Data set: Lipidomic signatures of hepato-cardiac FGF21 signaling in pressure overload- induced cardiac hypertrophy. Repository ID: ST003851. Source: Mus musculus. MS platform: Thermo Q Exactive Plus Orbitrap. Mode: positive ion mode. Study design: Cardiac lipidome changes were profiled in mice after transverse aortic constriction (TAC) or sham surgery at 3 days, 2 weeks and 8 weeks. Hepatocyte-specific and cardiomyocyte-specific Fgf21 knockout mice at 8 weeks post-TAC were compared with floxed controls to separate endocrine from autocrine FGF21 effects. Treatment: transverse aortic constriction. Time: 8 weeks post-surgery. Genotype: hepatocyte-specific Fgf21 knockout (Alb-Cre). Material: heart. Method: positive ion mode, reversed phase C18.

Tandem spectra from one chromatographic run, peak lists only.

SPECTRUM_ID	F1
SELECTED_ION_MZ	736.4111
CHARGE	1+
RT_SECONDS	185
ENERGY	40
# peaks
> 58.066 = 100
> 99.081 = 6
> 116.107 = 92

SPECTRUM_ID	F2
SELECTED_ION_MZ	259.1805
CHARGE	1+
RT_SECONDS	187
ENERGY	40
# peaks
> 84.082 = 4
> 132.081 = 4
> 134.097 = 6
> 146.060 = 4
> 148.112 = 5
> 149.106 = 6
> 160.076 = 13
> 160.112 = 4
> 161.084 = 6
> 161.107 = 4
> 162.092 = 17
> 178.134 = 4
> 185.107 = 6
> 186.115 = 100
> 188.107 = 5
> 201.139 = 22
> 203.118 = 5
> 204.102 = 5

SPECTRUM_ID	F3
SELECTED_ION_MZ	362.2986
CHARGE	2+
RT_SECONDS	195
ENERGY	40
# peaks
> 58.066 = 13
> 62.061 = 7
> 67.055 = 7
> 69.397 = 8
> 69.400 = 8
> 81.071 = 21
> 84.082 = 15
> 91.055 = 8
> 95.086 = 6
> 96.498 = 6
> 102.092 = 90
> 119.086 = 7
> 123.117 = 27
> 128.107 = 10
> 283.263 = 32
> 302.195 = 13
> 340.320 = 21
> 362.299 = 100

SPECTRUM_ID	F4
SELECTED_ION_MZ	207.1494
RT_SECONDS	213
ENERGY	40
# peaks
> 58.066 = 9
> 70.066 = 23
> 84.082 = 11
> 107.073 = 10
> 108.081 = 11
> 122.060 = 17
> 122.097 = 10
> 134.097 = 9
> 138.091 = 9
> 138.128 = 16
> 148.112 = 11
> 150.092 = 57
> 150.129 = 11
> 164.107 = 16
> 165.102 = 12
> 189.139 = 8
> 190.122 = 11
> 207.148 = 100

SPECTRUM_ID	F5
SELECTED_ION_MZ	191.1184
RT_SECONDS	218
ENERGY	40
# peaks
> 58.066 = 3
> 132.102 = 2
> 134.097 = 100
> 148.112 = 9
> 158.096 = 1
> 159.104 = 4
> 162.128 = 1
> 174.128 = 12
> 191.119 = 4

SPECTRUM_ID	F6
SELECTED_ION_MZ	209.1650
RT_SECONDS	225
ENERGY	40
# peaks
> 56.050 = 8
> 58.066 = 14
> 70.066 = 40
> 84.081 = 44
> 96.081 = 9
> 98.097 = 12
> 108.081 = 12
> 110.097 = 20
> 122.097 = 9
> 124.112 = 9
> 134.097 = 8
> 136.112 = 8
> 140.107 = 31
> 151.123 = 9
> 152.107 = 26
> 167.118 = 8
> 191.154 = 7
> 209.164 = 100

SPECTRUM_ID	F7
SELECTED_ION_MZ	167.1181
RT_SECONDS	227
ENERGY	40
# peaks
> 56.050 = 10
> 58.066 = 28
> 70.066 = 27
> 72.082 = 39
> 82.066 = 15
> 84.082 = 13
> 85.077 = 8
> 98.097 = 18
> 108.081 = 9
> 110.060 = 25
> 110.097 = 34
> 122.097 = 9
> 124.076 = 26
> 124.112 = 15
> 125.071 = 9
> 149.117 = 9
> 150.092 = 22
> 167.117 = 100

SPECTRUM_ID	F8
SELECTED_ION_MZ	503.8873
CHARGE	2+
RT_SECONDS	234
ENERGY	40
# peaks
> 81.071 = 23
> 84.081 = 24
> 95.086 = 4
> 102.092 = 100
> 116.107 = 2
> 123.117 = 21
> 128.107 = 6
> 145.049 = 9
> 202.107 = 16
> 283.263 = 26
> 284.186 = 3
> 284.266 = 2
> 340.321 = 27
> 341.325 = 4
> 503.886 = 66
> 585.372 = 11
> 823.603 = 10
> 824.597 = 2

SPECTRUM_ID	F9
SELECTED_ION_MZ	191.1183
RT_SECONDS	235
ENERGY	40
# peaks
> 58.066 = 2
> 132.102 = 2
> 134.097 = 100
> 148.112 = 9
> 158.096 = 1
> 159.104 = 4
> 162.128 = 1
> 174.128 = 12
> 191.118 = 4

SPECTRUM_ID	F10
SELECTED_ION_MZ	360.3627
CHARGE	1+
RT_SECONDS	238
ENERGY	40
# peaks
> 52.938 = 1
> 58.066 = 28
> 65.039 = 1
> 70.066 = 1
> 70.913 = 1
> 72.082 = 1
> 84.919 = 1
> 91.055 = 64
> 117.070 = 4
> 118.087 = 2
> 119.086 = 69
> 161.107 = 1
> 209.141 = 1
> 240.268 = 5
> 259.892 = 1
> 268.300 = 17
> 360.362 = 100

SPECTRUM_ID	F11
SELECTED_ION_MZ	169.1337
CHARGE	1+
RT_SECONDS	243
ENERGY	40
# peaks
> 56.050 = 23
> 57.058 = 11
> 58.066 = 44
> 59.069 = 8
> 70.066 = 34
> 82.066 = 11
> 85.077 = 100
> 98.061 = 13
> 98.097 = 12
> 99.092 = 19
> 109.077 = 11
> 110.061 = 11
> 111.092 = 13
> 112.076 = 40
> 124.076 = 12
> 127.087 = 9
> 151.123 = 29
> 169.133 = 89

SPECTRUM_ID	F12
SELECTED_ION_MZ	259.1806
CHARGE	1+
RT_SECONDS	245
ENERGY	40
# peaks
> 132.081 = 4
> 134.097 = 6
> 146.060 = 4
> 148.112 = 4
> 149.106 = 6
> 149.116 = 4
> 160.076 = 12
> 161.084 = 5
> 161.107 = 4
> 162.091 = 17
> 177.139 = 3
> 178.134 = 4
> 185.108 = 6
> 186.115 = 100
> 188.107 = 6
> 201.139 = 22
> 204.101 = 6
> 204.152 = 4

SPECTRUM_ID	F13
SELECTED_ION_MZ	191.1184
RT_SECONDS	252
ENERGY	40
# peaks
> 58.066 = 2
> 132.102 = 2
> 134.097 = 100
> 148.112 = 9
> 158.096 = 1
> 159.104 = 4
> 162.128 = 1
> 174.128 = 12
> 191.118 = 4

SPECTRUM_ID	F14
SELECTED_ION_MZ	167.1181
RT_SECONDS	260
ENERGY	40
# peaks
> 56.050 = 10
> 58.066 = 29
> 70.066 = 27
> 72.082 = 39
> 82.066 = 14
> 84.082 = 12
> 98.097 = 18
> 108.081 = 10
> 110.061 = 23
> 110.097 = 33
> 122.097 = 9
> 124.076 = 25
> 124.112 = 13
> 125.071 = 10
> 149.117 = 8
> 150.091 = 19
> 150.128 = 8
> 167.117 = 100

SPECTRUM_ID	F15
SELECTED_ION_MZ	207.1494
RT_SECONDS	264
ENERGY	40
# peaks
> 58.066 = 9
> 70.066 = 22
> 84.082 = 11
> 107.074 = 11
> 108.081 = 13
> 122.060 = 17
> 122.097 = 10
> 134.097 = 9
> 138.092 = 8
> 138.128 = 16
> 148.112 = 10
> 150.092 = 55
> 150.129 = 11
> 164.106 = 15
> 165.102 = 12
> 189.139 = 9
> 190.122 = 10
> 207.148 = 100

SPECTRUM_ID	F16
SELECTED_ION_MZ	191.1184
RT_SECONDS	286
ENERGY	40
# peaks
> 58.066 = 2
> 132.102 = 2
> 134.097 = 100
> 148.112 = 10
> 158.096 = 1
> 159.104 = 4
> 162.128 = 1
> 174.128 = 13
> 191.119 = 4

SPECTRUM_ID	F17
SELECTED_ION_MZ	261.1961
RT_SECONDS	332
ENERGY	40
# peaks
> 134.097 = 6
> 146.060 = 4
> 148.112 = 5
> 149.105 = 6
> 149.116 = 4
> 160.076 = 13
> 160.112 = 4
> 161.084 = 5
> 161.107 = 4
> 162.091 = 16
> 185.107 = 6
> 186.115 = 100
> 188.107 = 5
> 201.139 = 21
> 203.118 = 4
> 204.101 = 6
> 204.151 = 4
> 261.197 = 61

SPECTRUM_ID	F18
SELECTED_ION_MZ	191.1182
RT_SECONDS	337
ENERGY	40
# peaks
> 58.066 = 2
> 132.102 = 1
> 134.097 = 100
> 145.089 = 1
> 148.112 = 9
> 158.097 = 1
> 159.104 = 4
> 162.128 = 2
> 174.128 = 12
> 191.118 = 4

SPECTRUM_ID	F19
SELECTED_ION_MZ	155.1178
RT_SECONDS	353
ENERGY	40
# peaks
> 56.050 = 21
> 57.058 = 12
> 58.066 = 39
> 70.066 = 20
> 83.050 = 8
> 83.061 = 17
> 84.082 = 11
> 85.077 = 34
> 96.081 = 8
> 98.061 = 46
> 98.097 = 87
> 99.064 = 11
> 112.113 = 13
> 113.108 = 13
> 126.092 = 9
> 137.107 = 66
> 138.091 = 12
> 155.117 = 100

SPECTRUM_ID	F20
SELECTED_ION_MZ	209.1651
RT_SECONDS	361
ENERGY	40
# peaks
> 56.050 = 7
> 58.066 = 12
> 70.066 = 41
> 84.081 = 44
> 96.081 = 10
> 98.097 = 11
> 108.081 = 11
> 110.097 = 22
> 122.097 = 10
> 124.112 = 9
> 134.097 = 7
> 138.092 = 9
> 140.107 = 32
> 151.123 = 9
> 152.107 = 28
> 166.123 = 7
> 167.118 = 8
> 209.164 = 100

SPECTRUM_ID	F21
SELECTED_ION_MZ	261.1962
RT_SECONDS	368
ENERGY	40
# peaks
> 132.081 = 4
> 134.097 = 7
> 146.096 = 4
> 148.112 = 4
> 149.105 = 6
> 149.118 = 5
> 160.076 = 14
> 160.112 = 5
> 161.084 = 6
> 161.106 = 5
> 162.091 = 17
> 185.108 = 6
> 186.115 = 100
> 188.107 = 5
> 201.139 = 24
> 203.118 = 4
> 204.101 = 5
> 261.197 = 67

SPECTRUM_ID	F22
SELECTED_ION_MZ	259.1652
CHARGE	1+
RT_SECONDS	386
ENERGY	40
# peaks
> 120.081 = 4
> 132.081 = 4
> 134.097 = 8
> 146.060 = 5
> 148.112 = 6
> 149.105 = 7
> 149.116 = 5
> 160.076 = 16
> 161.084 = 6
> 161.107 = 5
> 162.091 = 20
> 177.138 = 4
> 185.107 = 6
> 186.115 = 100
> 188.107 = 6
> 201.139 = 26
> 204.101 = 8
> 204.153 = 4

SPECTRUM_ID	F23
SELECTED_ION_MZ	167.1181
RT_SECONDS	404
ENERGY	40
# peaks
> 56.050 = 10
> 58.066 = 29
> 70.066 = 29
> 72.082 = 41
> 82.066 = 13
> 84.082 = 12
> 96.081 = 8
> 98.097 = 19
> 108.081 = 9
> 110.061 = 23
> 110.097 = 31
> 122.097 = 9
> 124.076 = 24
> 124.113 = 15
> 125.071 = 7
> 149.117 = 7
> 150.091 = 16
> 167.117 = 100

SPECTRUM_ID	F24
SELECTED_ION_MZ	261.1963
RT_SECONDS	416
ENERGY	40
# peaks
> 134.097 = 6
> 144.081 = 4
> 148.112 = 5
> 149.106 = 8
> 160.076 = 14
> 160.112 = 5
> 161.084 = 7
> 161.106 = 5
> 162.091 = 20
> 178.134 = 4
> 185.108 = 5
> 186.115 = 100
> 188.107 = 6
> 201.139 = 23
> 203.117 = 4
> 204.102 = 5
> 204.153 = 4
> 261.197 = 69

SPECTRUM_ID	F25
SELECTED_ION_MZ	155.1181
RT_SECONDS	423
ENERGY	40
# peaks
> 56.050 = 24
> 57.058 = 12
> 58.066 = 39
> 70.066 = 19
> 83.061 = 14
> 84.082 = 10
> 85.077 = 32
> 96.082 = 8
> 98.061 = 43
> 98.097 = 87
> 99.064 = 13
> 112.113 = 14
> 113.107 = 11
> 114.099 = 8
> 126.092 = 10
> 137.107 = 68
> 138.091 = 9
> 155.117 = 100

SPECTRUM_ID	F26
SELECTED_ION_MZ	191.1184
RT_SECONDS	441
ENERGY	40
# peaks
> 58.066 = 2
> 132.102 = 1
> 134.097 = 100
> 145.089 = 1
> 148.112 = 10
> 158.097 = 1
> 159.104 = 4
> 162.128 = 1
> 174.128 = 13
> 191.118 = 4

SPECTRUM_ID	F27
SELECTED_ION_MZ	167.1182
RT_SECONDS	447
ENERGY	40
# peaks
> 56.050 = 10
> 58.066 = 29
> 70.066 = 30
> 72.082 = 40
> 82.066 = 13
> 84.082 = 13
> 98.097 = 19
> 108.081 = 9
> 109.085 = 8
> 110.061 = 26
> 110.097 = 34
> 122.097 = 10
> 124.076 = 25
> 124.113 = 17
> 125.071 = 10
> 149.117 = 9
> 150.091 = 19
> 167.116 = 100

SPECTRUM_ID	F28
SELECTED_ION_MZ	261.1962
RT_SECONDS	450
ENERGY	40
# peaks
> 84.081 = 4
> 134.097 = 6
> 146.060 = 4
> 147.091 = 4
> 148.112 = 5
> 149.106 = 7
> 160.076 = 13
> 160.112 = 4
> 161.083 = 5
> 161.107 = 5
> 162.091 = 16
> 185.108 = 6
> 186.115 = 100
> 188.107 = 5
> 201.139 = 22
> 204.102 = 6
> 204.153 = 4
> 261.197 = 68

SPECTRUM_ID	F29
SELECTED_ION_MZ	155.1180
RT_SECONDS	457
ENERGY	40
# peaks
> 56.050 = 27
> 57.058 = 15
> 58.066 = 40
> 70.066 = 23
> 83.050 = 8
> 83.061 = 14
> 84.082 = 12
> 85.077 = 42
> 95.086 = 9
> 98.061 = 54
> 98.097 = 81
> 99.063 = 16
> 112.113 = 12
> 113.107 = 13
> 126.092 = 9
> 137.107 = 58
> 138.091 = 9
> 155.117 = 100

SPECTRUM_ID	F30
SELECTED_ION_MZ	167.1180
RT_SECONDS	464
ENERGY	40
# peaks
> 56.050 = 10
> 58.066 = 30
> 70.066 = 30
> 72.082 = 43
> 82.066 = 15
> 84.082 = 13
> 96.082 = 7
> 98.097 = 16
> 108.082 = 9
> 110.061 = 27
> 110.097 = 31
> 122.097 = 10
> 124.076 = 24
> 124.113 = 16
> 125.108 = 7
> 149.117 = 10
> 150.092 = 17
> 167.117 = 100

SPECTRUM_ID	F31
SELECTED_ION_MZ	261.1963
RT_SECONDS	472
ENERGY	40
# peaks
> 84.082 = 4
> 132.081 = 5
> 134.097 = 6
> 148.112 = 5
> 149.105 = 6
> 149.116 = 5
> 160.076 = 15
> 160.112 = 4
> 161.084 = 6
> 161.107 = 5
> 162.092 = 18
> 185.108 = 5
> 186.115 = 100
> 188.107 = 5
> 201.139 = 24
> 204.102 = 5
> 204.152 = 4
> 261.197 = 72

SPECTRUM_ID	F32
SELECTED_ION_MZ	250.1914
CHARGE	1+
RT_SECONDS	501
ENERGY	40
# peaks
> 58.066 = 5
> 70.066 = 6
> 72.082 = 6
> 97.077 = 11
> 108.081 = 9
> 122.097 = 5
> 124.112 = 6
> 134.096 = 5
> 135.092 = 7
> 136.112 = 8
> 149.107 = 4
> 154.123 = 8
> 164.118 = 5
> 177.139 = 5
> 179.116 = 4
> 206.153 = 6
> 233.163 = 5
> 250.190 = 100

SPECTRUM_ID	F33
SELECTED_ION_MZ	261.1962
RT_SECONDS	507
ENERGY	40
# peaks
> 132.081 = 3
> 134.097 = 6
> 146.060 = 4
> 148.112 = 4
> 149.106 = 6
> 149.116 = 4
> 160.076 = 14
> 161.083 = 6
> 161.107 = 4
> 162.091 = 16
> 185.108 = 6
> 186.115 = 100
> 188.107 = 6
> 201.139 = 24
> 203.118 = 4
> 204.101 = 5
> 204.153 = 4
> 261.197 = 69

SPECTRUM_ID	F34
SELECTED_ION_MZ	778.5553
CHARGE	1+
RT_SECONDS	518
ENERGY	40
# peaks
> 58.066 = 100
> 99.081 = 6
> 116.107 = 92

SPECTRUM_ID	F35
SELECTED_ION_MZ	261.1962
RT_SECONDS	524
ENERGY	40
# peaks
> 134.096 = 6
> 146.060 = 4
> 147.091 = 4
> 148.112 = 5
> 149.106 = 6
> 149.116 = 4
> 160.076 = 13
> 160.112 = 4
> 161.084 = 5
> 161.107 = 5
> 162.092 = 17
> 185.107 = 6
> 186.115 = 100
> 188.106 = 4
> 201.139 = 22
> 204.101 = 4
> 204.153 = 4
> 261.197 = 71

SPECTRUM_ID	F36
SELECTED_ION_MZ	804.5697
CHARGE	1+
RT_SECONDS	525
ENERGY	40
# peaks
> 58.066 = 3
> 79.055 = 1
> 81.071 = 4
> 84.082 = 2
> 99.081 = 8
> 124.112 = 2
> 141.102 = 1
> 142.123 = 100
> 142.159 = 2
> 184.074 = 2

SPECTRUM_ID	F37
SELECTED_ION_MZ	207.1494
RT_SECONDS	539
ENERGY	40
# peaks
> 58.066 = 10
> 70.066 = 23
> 84.082 = 11
> 107.074 = 11
> 108.081 = 11
> 121.089 = 8
> 122.060 = 18
> 122.097 = 12
> 134.097 = 9
> 138.092 = 10
> 138.128 = 18
> 148.112 = 11
> 150.092 = 56
> 150.129 = 11
> 164.106 = 15
> 165.102 = 12
> 190.122 = 10
> 207.148 = 100

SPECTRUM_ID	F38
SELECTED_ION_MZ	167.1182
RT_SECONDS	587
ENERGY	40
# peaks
> 56.050 = 11
> 58.066 = 28
> 70.066 = 28
> 72.082 = 41
> 82.066 = 13
> 84.082 = 13
> 96.081 = 8
> 98.097 = 18
> 108.081 = 10
> 110.061 = 26
> 110.097 = 35
> 122.097 = 9
> 124.076 = 27
> 124.112 = 18
> 125.071 = 10
> 149.118 = 9
> 150.091 = 20
> 167.117 = 100

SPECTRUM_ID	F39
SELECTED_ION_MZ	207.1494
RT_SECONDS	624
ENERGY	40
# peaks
> 70.066 = 21
> 84.081 = 11
> 107.074 = 9
> 108.081 = 13
> 121.089 = 8
> 122.060 = 16
> 122.097 = 11
> 134.097 = 10
> 138.092 = 9
> 138.128 = 16
> 148.112 = 10
> 150.092 = 52
> 150.129 = 10
> 164.106 = 16
> 165.102 = 11
> 189.139 = 8
> 190.122 = 11
> 207.148 = 100

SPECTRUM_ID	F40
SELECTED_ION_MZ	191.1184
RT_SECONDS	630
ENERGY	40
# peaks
> 58.066 = 2
> 132.102 = 2
> 134.097 = 100
> 148.112 = 10
> 159.104 = 4
> 162.127 = 2
> 174.128 = 13
> 191.118 = 4

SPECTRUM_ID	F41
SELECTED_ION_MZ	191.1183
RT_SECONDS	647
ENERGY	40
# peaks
> 58.066 = 2
> 132.102 = 2
> 134.097 = 100
> 148.112 = 10
> 158.097 = 1
> 159.104 = 4
> 162.127 = 2
> 174.128 = 12
> 191.118 = 4

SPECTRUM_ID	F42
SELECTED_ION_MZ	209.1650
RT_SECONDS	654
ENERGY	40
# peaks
> 56.050 = 9
> 58.066 = 15
> 70.066 = 41
> 84.082 = 50
> 96.081 = 11
> 98.097 = 10
> 108.081 = 13
> 110.097 = 22
> 122.097 = 11
> 124.112 = 11
> 134.097 = 8
> 138.092 = 9
> 140.107 = 29
> 151.123 = 9
> 152.107 = 27
> 152.127 = 7
> 167.118 = 9
> 209.164 = 100

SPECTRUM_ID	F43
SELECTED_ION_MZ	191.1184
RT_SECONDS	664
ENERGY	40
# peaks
> 58.066 = 3
> 132.102 = 2
> 134.097 = 100
> 145.089 = 1
> 146.097 = 1
> 148.112 = 9
> 158.096 = 1
> 159.104 = 4
> 162.128 = 1
> 174.128 = 13
> 191.118 = 4

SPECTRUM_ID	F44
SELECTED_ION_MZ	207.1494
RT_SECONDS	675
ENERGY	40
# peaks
> 58.066 = 9
> 70.066 = 21
> 84.081 = 11
> 107.074 = 10
> 108.081 = 12
> 122.060 = 16
> 122.097 = 11
> 134.097 = 9
> 138.091 = 9
> 138.128 = 16
> 148.112 = 10
> 150.092 = 58
> 150.129 = 11
> 164.106 = 15
> 165.102 = 12
> 189.138 = 9
> 190.122 = 10
> 207.148 = 100

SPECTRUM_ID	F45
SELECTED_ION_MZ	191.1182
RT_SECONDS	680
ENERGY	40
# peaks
> 58.066 = 3
> 132.102 = 2
> 134.097 = 100
> 148.112 = 10
> 159.104 = 4
> 162.128 = 1
> 174.128 = 12
> 191.118 = 4

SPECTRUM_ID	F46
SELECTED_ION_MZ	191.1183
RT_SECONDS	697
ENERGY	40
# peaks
> 58.066 = 3
> 132.102 = 2
> 134.097 = 100
> 148.112 = 10
> 159.104 = 4
> 162.128 = 2
> 174.128 = 12
> 191.118 = 4

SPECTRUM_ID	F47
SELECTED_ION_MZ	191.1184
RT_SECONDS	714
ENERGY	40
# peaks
> 58.066 = 2
> 132.102 = 2
> 134.097 = 100
> 145.089 = 1
> 146.097 = 1
> 148.112 = 9
> 159.104 = 4
> 162.128 = 2
> 174.128 = 12
> 191.118 = 3

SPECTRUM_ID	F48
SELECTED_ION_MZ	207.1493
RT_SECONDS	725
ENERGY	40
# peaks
> 58.066 = 9
> 70.066 = 20
> 84.081 = 11
> 107.073 = 10
> 108.081 = 11
> 122.060 = 14
> 122.097 = 9
> 138.091 = 9
> 138.128 = 15
> 148.112 = 10
> 150.092 = 55
> 150.128 = 13
> 164.106 = 16
> 165.102 = 12
> 178.122 = 8
> 189.139 = 9
> 190.122 = 12
> 207.148 = 100

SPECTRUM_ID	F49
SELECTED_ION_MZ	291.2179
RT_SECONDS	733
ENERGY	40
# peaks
> 58.066 = 15
> 70.066 = 13
> 84.081 = 9
> 108.081 = 9
> 120.081 = 9
> 122.097 = 13
> 134.097 = 11
> 135.092 = 9
> 136.112 = 10
> 148.112 = 10
> 149.107 = 18
> 150.091 = 12
> 161.107 = 13
> 163.122 = 11
> 175.123 = 12
> 234.163 = 12
> 248.174 = 11
> 291.218 = 100

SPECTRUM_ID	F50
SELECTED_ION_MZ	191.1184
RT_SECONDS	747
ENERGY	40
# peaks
> 58.066 = 2
> 132.102 = 2
> 134.097 = 100
> 145.088 = 1
> 148.112 = 10
> 158.096 = 1
> 159.104 = 4
> 162.128 = 2
> 174.128 = 11
> 191.118 = 4

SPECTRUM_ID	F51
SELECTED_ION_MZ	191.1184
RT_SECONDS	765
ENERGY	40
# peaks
> 58.066 = 2
> 132.102 = 2
> 134.097 = 100
> 148.112 = 9
> 158.096 = 1
> 159.104 = 4
> 162.128 = 2
> 174.128 = 12
> 191.118 = 4

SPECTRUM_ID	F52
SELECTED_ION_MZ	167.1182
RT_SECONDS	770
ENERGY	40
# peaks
> 56.050 = 9
> 58.066 = 30
> 70.066 = 31
> 72.082 = 40
> 82.066 = 14
> 84.081 = 14
> 85.077 = 9
> 98.097 = 19
> 108.081 = 12
> 110.061 = 26
> 110.097 = 35
> 122.097 = 10
> 124.076 = 26
> 124.112 = 16
> 125.071 = 10
> 150.091 = 21
> 150.128 = 9
> 167.117 = 100

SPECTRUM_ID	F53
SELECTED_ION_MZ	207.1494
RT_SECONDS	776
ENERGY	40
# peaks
> 70.066 = 20
> 84.082 = 9
> 107.073 = 11
> 108.081 = 11
> 122.060 = 15
> 122.097 = 11
> 123.092 = 9
> 134.097 = 8
> 138.092 = 9
> 138.128 = 14
> 148.112 = 10
> 150.092 = 55
> 150.129 = 11
> 164.107 = 16
> 165.102 = 12
> 189.139 = 8
> 190.122 = 10
> 207.148 = 100

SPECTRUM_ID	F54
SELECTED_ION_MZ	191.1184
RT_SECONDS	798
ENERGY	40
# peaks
> 58.066 = 2
> 132.102 = 2
> 134.097 = 100
> 148.112 = 9
> 158.096 = 1
> 159.104 = 4
> 162.128 = 1
> 174.128 = 12
> 191.118 = 4

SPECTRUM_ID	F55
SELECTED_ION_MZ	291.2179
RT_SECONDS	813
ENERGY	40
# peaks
> 56.050 = 9
> 58.066 = 18
> 70.066 = 15
> 72.082 = 10
> 99.092 = 9
> 120.081 = 10
> 122.097 = 16
> 134.097 = 10
> 136.076 = 10
> 148.112 = 11
> 149.107 = 19
> 150.091 = 13
> 161.107 = 11
> 163.123 = 11
> 175.123 = 11
> 177.139 = 9
> 234.161 = 11
> 291.219 = 100

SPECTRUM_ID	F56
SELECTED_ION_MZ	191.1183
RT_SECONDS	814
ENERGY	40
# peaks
> 58.066 = 2
> 132.102 = 2
> 134.097 = 100
> 148.112 = 8
> 159.104 = 4
> 162.128 = 2
> 174.128 = 12
> 191.118 = 4

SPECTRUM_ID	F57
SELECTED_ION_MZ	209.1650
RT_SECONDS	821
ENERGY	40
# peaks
> 58.066 = 14
> 70.066 = 36
> 84.082 = 46
> 96.081 = 9
> 98.097 = 11
> 108.081 = 13
> 110.097 = 23
> 122.097 = 11
> 124.112 = 9
> 134.097 = 9
> 136.112 = 8
> 138.092 = 9
> 140.107 = 29
> 151.123 = 9
> 152.107 = 27
> 152.127 = 9
> 167.118 = 9
> 209.164 = 100

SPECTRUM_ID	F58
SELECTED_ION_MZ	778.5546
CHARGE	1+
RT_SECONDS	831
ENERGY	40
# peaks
> 58.066 = 100
> 99.081 = 6
> 116.107 = 92

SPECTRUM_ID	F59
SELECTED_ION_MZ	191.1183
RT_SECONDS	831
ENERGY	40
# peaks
> 58.066 = 3
> 132.102 = 2
> 134.097 = 100
> 148.112 = 9
> 159.104 = 4
> 162.128 = 1
> 174.128 = 12
> 191.118 = 4

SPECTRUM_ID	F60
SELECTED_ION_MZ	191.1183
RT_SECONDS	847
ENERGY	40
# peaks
> 58.066 = 3
> 132.102 = 2
> 134.097 = 100
> 145.089 = 1
> 148.112 = 8
> 159.104 = 4
> 162.128 = 1
> 174.128 = 12
> 191.118 = 4
